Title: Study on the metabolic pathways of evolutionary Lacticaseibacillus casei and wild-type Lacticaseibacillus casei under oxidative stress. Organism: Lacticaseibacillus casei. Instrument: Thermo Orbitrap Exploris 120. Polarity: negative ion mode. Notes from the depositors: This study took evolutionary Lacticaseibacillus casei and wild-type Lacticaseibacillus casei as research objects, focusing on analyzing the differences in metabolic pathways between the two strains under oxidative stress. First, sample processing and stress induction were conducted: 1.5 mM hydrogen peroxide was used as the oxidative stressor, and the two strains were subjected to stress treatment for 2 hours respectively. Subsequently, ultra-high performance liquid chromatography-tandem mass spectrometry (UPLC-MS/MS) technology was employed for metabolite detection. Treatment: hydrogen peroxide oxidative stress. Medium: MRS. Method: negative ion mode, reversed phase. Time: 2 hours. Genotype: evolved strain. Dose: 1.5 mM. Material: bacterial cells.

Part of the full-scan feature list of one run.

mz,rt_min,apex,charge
565.0478,0.85,1.0e6,-
215.0675,0.85,9.8e5,-
172.9858,0.85,5.3e5,-
244.1303,0.85,4.5e5,-
208.9832,0.86,1.6e6,-
187.0421,0.86,1.2e6,-
431.1403,0.86,6.4e5,-
282.0290,0.86,5.3e5,-
224.9573,0.86,5.0e5,-
231.9676,0.86,4.7e5,-
157.0119,0.86,1.5e6,-
232.9756,0.86,7.9e5,-
88.0040,0.86,7.3e5,-
256.0229,0.87,4.7e5,-
103.0037,0.88,2.7e6,-
240.0491,0.88,1.4e6,-
188.9492,0.88,7.0e5,-
342.0441,0.88,4.5e5,-
226.0123,0.88,2.2e6,-
247.9848,0.88,2.2e6,-
606.0746,0.88,1.8e6,1
307.0340,0.88,1.2e6,-
246.0079,0.88,8.8e5,-
263.9587,0.88,6.3e5,-
190.0358,0.88,4.6e5,-
424.0068,0.89,9.2e5,-
196.8849,0.89,7.2e5,-
384.9844,0.89,9.3e5,-
196.0229,0.89,8.9e5,-
247.9942,0.89,8.7e5,-
298.0240,0.89,5.2e5,-
306.0498,0.90,4.8e5,-
315.1311,0.90,6.7e5,-
163.0249,0.91,8.2e5,-
88.9881,0.91,3.5e6,-
71.0138,0.91,2.5e6,-
72.9931,0.91,9.4e5,-
229.0468,0.92,5.5e5,-
705.1938,0.92,4.5e5,2
98.9559,0.92,2.9e6,-
